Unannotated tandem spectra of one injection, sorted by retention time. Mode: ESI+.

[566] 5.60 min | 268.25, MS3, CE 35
Peak m/z   Intensity
---------------------
212.124    100
252.143    7

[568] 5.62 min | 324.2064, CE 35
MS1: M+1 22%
Peak m/z   Intensity
---------------------
268.171    100

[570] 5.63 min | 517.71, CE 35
Peak m/z   Intensity
---------------------
233.887    20
337.130    53
458.499    100
471.911    83
473.213    18
476.699    55
487.029    29
493.062    21
498.884    42
514.367    93

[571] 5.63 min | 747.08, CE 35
Peak m/z   Intensity
---------------------
258.971    6
476.900    56
602.792    36
688.348    9
727.381    7
728.615    100

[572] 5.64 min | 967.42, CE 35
Peak m/z   Intensity
---------------------
834.937    100

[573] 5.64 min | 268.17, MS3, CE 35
Peak m/z   Intensity
---------------------
212.126    100
252.148    5

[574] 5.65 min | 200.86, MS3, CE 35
Peak m/z   Intensity
---------------------
154.990    100
172.906    21
185.715    25

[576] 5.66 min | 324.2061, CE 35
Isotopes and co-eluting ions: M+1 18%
Peak m/z   Intensity
---------------------
268.207    100

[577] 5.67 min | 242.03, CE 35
Peak m/z   Intensity
---------------------
200.963    100
224.135    5

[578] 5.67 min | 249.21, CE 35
Peak m/z   Intensity
---------------------
101.093    5
114.927    24
172.986    100
175.100    9
203.079    10
231.084    14

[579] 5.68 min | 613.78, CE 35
Peak m/z   Intensity
---------------------
309.501    78
452.877    34
454.708    57
604.856    100

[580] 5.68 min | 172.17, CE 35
Peak m/z   Intensity
---------------------
130.864    100
143.983    6
154.006    28

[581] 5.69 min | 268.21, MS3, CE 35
Peak m/z   Intensity
---------------------
212.029    100
252.159    6

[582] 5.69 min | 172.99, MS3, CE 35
Peak m/z   Intensity
---------------------
100.812    24
114.343    27
116.981    100

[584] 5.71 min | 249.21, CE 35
Peak m/z   Intensity
---------------------
114.953    31
117.089    8
173.008    100
191.212    7
203.153    22
205.078    10
208.050    13
229.952    5
231.053    19

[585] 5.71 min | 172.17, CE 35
Peak m/z   Intensity
---------------------
112.754    29
130.868    88
135.961    28
151.400    100
152.082    18

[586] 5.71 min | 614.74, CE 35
Peak m/z   Intensity
---------------------
260.321    10
558.061    22
569.720    74
573.866    18
581.059    100

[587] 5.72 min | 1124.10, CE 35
Peak m/z   Intensity
---------------------
392.059    28
643.774    40
780.095    28
791.229    100

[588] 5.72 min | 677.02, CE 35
Peak m/z   Intensity
---------------------
587.150    40
657.330    100

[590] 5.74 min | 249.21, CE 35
Peak m/z   Intensity
---------------------
100.882    6
114.870    22
117.038    8
159.027    7
173.056    100
175.032    5
177.109    5
188.787    7
192.979    7
202.830    9
220.970    12
231.113    18

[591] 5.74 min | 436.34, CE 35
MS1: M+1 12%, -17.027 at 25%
Peak m/z   Intensity
---------------------
279.142    5
391.059    100
401.436    5

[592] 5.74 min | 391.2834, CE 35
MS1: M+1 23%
Peak m/z   Intensity
---------------------
148.929    94
150.006    55
166.821    13
167.981    9
278.795    53
279.997    100
292.098    7
307.329    5
350.972    34
360.720    5
369.831    16
372.832    6
373.933    14
384.063    6

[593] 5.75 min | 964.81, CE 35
Peak m/z   Intensity
---------------------
484.017    97
706.701    45
780.415    60
930.828    100

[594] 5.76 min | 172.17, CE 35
Peak m/z   Intensity
---------------------
101.882    10
113.090    8
126.057    6
130.939    100
154.053    44

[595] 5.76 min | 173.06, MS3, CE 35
Peak m/z   Intensity
---------------------
58.842     99
114.736    67
116.684    100

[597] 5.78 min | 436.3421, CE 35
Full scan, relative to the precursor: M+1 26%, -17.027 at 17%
Peak m/z   Intensity
---------------------
391.075    100
395.004    6

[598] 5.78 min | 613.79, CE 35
Peak m/z   Intensity
---------------------
175.221    81
357.365    47
434.353    48
443.409    95
455.415    52
488.548    32
510.566    58
523.043    41
549.223    99
567.257    82
568.137    60
577.950    94
603.188    100

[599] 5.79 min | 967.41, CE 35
Peak m/z   Intensity
---------------------
842.601    100

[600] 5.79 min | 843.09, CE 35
Peak m/z   Intensity
---------------------
594.484    28
817.485    100

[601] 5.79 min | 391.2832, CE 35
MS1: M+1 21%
Peak m/z   Intensity
---------------------
148.970    100
149.942    59
166.876    60
261.123    22
261.881    22
279.065    43
280.025    36
315.934    5
333.047    14
346.335    7
347.078    9
374.063    6
383.044    10

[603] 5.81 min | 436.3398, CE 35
Peak m/z   Intensity
---------------------
390.984    100

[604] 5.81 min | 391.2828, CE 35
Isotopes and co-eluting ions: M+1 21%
Peak m/z   Intensity
---------------------
148.989    100
149.957    40
167.020    40
168.009    29
260.847    32
279.252    17
279.917    59
288.961    6
346.215    23
347.349    5
350.790    5
374.107    15
375.061    14
378.467    19

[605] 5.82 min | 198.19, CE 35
Peak m/z   Intensity
---------------------
68.960     13
81.000     12
82.968     41
95.028     25
107.046    22
109.130    19
110.882    34
114.109    14
120.961    26
128.092    11
156.817    99
163.205    19
180.025    100
180.991    23

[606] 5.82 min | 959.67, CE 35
Peak m/z   Intensity
---------------------
510.294    28
727.825    12
815.579    12
871.622    18
899.963    100
935.181    65
942.194    16

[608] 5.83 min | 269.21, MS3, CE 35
Peak m/z   Intensity
---------------------
212.065    30
213.049    100
253.142    8

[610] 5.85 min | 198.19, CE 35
Peak m/z   Intensity
---------------------
80.979     18
82.988     21
97.002     73
100.036    29
106.987    43
110.976    39
114.075    26
125.010    25
135.057    26
156.053    36
156.902    27
163.113    24
168.182    21
180.110    100

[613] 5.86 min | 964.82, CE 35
Peak m/z   Intensity
---------------------
801.997    100

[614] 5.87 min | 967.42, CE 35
Peak m/z   Intensity
---------------------
501.486    94
675.183    58
716.791    26
849.568    100
878.989    22
949.977    97

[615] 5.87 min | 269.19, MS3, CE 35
Peak m/z   Intensity
---------------------
211.949    55
213.137    100
253.182    11

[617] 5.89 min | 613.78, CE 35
Peak m/z   Intensity
---------------------
492.633    42
554.871    64
580.902    100
595.727    66

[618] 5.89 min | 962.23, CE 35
Peak m/z   Intensity
---------------------
287.410    32
470.073    100
700.863    47
786.606    100

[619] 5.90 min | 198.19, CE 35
Peak m/z   Intensity
---------------------
82.953     60
93.031     30
95.092     14
97.023     84
100.056    42
107.060    27
111.000    59
114.052    27
120.938    52
128.097    34
135.084    18
156.819    98
170.131    21
179.995    100

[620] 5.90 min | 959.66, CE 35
Peak m/z   Intensity
---------------------
469.013    16
940.124    100

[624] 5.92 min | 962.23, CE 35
Peak m/z   Intensity
---------------------
600.811    30
915.777    100
938.246    50

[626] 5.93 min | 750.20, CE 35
Peak m/z   Intensity
---------------------
259.944    93
477.103    30
544.712    100

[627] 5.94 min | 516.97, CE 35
Peak m/z   Intensity
---------------------
215.112    15
219.158    9
358.360    16
405.416    100
443.317    20
457.987    14
459.040    35

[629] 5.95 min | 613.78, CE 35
Peak m/z   Intensity
---------------------
358.610    100
567.499    92

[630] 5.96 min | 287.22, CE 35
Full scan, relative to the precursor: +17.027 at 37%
Peak m/z   Intensity
---------------------
125.025    5
188.964    16
199.045    18
218.190    7
219.079    5
225.032    7
229.147    8
242.905    8
245.101    5
245.944    7
259.061    33
269.187    100

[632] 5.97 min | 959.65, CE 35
Peak m/z   Intensity
---------------------
928.048    100

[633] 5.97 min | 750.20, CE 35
Peak m/z   Intensity
---------------------
404.477    69
730.698    100

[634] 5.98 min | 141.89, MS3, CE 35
Peak m/z   Intensity
---------------------
97.937     100

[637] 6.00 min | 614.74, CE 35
Peak m/z   Intensity
---------------------
491.698    100
542.656    33
570.256    79
587.171    16
588.016    16

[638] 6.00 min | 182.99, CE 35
Peak m/z   Intensity
---------------------
141.886    100
165.005    6

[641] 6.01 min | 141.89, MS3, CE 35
Peak m/z   Intensity
---------------------
97.890     100

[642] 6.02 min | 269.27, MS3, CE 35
Peak m/z   Intensity
---------------------
177.905    11
211.914    18
213.125    100
224.921    10
253.334    16

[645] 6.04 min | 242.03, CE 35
Peak m/z   Intensity
---------------------
200.933    100
213.925    5
218.878    5
225.086    5

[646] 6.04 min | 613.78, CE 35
Peak m/z   Intensity
---------------------
297.700    100

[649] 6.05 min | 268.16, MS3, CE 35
Peak m/z   Intensity
---------------------
212.055    100
252.125    7

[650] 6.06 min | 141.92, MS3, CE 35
Peak m/z   Intensity
---------------------
97.848     100
113.921    6

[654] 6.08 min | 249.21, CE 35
Peak m/z   Intensity
---------------------
114.909    26
117.002    9
172.978    100
174.881    12
203.055    7
231.039    29

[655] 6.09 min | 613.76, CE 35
Peak m/z   Intensity
---------------------
419.014    98
503.012    100
504.009    17

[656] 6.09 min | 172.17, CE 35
Peak m/z   Intensity
---------------------
125.911    4
130.857    100
151.111    7
153.856    22
162.851    8

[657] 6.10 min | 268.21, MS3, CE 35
Peak m/z   Intensity
---------------------
212.085    100
252.246    7

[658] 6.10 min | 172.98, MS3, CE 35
Peak m/z   Intensity
---------------------
58.976     40
115.010    11
116.969    100
131.077    30

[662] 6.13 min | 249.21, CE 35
Peak m/z   Intensity
---------------------
114.948    15
117.001    8
172.851    100
174.984    17
203.062    9
230.980    29

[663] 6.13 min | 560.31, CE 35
Peak m/z   Intensity
---------------------
470.120    100
496.248    38
500.697    86
532.639    89

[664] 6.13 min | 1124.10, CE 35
Peak m/z   Intensity
---------------------
530.617    47
576.904    100
638.498    51

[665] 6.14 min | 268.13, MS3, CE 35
Peak m/z   Intensity
---------------------
212.050    100

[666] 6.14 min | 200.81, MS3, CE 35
Peak m/z   Intensity
---------------------
154.876    100
185.719    21

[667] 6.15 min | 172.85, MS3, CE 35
Peak m/z   Intensity
---------------------
115.137    73
116.888    100

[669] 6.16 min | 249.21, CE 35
Peak m/z   Intensity
---------------------
116.891    8
172.926    100
174.963    13
203.063    5
220.940    4
231.082    13

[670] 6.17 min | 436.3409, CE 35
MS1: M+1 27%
Peak m/z   Intensity
---------------------
390.998    100

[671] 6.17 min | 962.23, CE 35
Peak m/z   Intensity
---------------------
708.264    15
887.995    25
919.246    56
929.724    100
943.457    12

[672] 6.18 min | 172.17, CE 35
Peak m/z   Intensity
---------------------
70.964     6
112.978    17
125.906    11
130.847    100
154.070    19

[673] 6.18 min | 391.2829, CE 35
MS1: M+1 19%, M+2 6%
Peak m/z   Intensity
---------------------
149.078    100
150.032    13
167.085    38
168.032    32
259.072    9
261.103    16
261.966    18
279.021    18
279.913    53
314.195    26
339.337    5
346.103    5

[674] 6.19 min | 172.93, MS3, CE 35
Peak m/z   Intensity
---------------------
58.791     38
115.153    56
116.746    100

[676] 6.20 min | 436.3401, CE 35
Peak m/z   Intensity
---------------------
391.017    100

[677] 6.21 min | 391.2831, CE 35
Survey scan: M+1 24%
Peak m/z   Intensity
---------------------
148.969    81
150.058    86
166.812    21
167.828    100
261.708    37
279.060    34
279.877    19
357.365    28
358.893    30
371.172    25

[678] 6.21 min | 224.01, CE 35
Peak m/z   Intensity
---------------------
182.912    100
205.873    13
207.097    39
208.165    4

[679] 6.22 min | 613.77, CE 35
Peak m/z   Intensity
---------------------
443.100    76
465.317    14
523.837    39
529.840    39
579.777    100
605.256    39

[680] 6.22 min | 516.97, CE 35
Peak m/z   Intensity
---------------------
220.890    47
238.889    11
355.233    84
426.309    100
428.878    15
434.380    62
443.448    17
473.105    29
476.052    69

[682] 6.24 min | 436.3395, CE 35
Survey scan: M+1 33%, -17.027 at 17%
Peak m/z   Intensity
---------------------
391.006    100

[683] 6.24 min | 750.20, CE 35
Peak m/z   Intensity
---------------------
606.891    42
678.311    27
703.541    40
732.510    100

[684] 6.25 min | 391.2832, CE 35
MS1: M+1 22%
Peak m/z   Intensity
---------------------
149.003    21
150.033    41
168.188    4
260.279    15
279.050    27
280.100    100
377.436    20

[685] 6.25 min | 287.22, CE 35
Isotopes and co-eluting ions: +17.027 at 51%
Peak m/z   Intensity
---------------------
111.039    36
126.949    9
181.146    19
210.014    17
225.034    70
227.035    14
231.247    34
245.970    21
268.999    100

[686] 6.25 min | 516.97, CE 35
Peak m/z   Intensity
---------------------
255.153    100
487.360    29

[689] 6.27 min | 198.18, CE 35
Peak m/z   Intensity
---------------------
68.983     26
81.005     40
82.979     63
85.878     30
94.967     45
96.913     84
99.934     46
107.110    42
111.064    41
121.033    68
139.156    25
156.986    30
180.158    100
181.124    27

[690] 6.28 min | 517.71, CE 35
Peak m/z   Intensity
---------------------
239.036    24
427.048    11
460.434    23
470.824    13
476.183    55
476.962    100
481.061    27
497.968    20

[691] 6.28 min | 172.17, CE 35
Peak m/z   Intensity
---------------------
83.047     10
83.986     12
115.992    19
120.988    7
126.033    61
142.026    7
154.024    100

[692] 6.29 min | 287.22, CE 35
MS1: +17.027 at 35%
Peak m/z   Intensity
---------------------
222.953    36
225.195    9
244.977    12
246.178    36
259.013    19
268.975    100

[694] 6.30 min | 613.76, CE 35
Peak m/z   Intensity
---------------------
270.938    37
415.242    24
554.685    36
568.599    26
572.458    18
578.790    100
593.002    100

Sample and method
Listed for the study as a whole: food metagenome, blank sample
Mass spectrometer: LTQ-FT (Thermo Fisher Scientific)
Run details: organism: food metagenome; food: Lactic acid bacteria beverages
Data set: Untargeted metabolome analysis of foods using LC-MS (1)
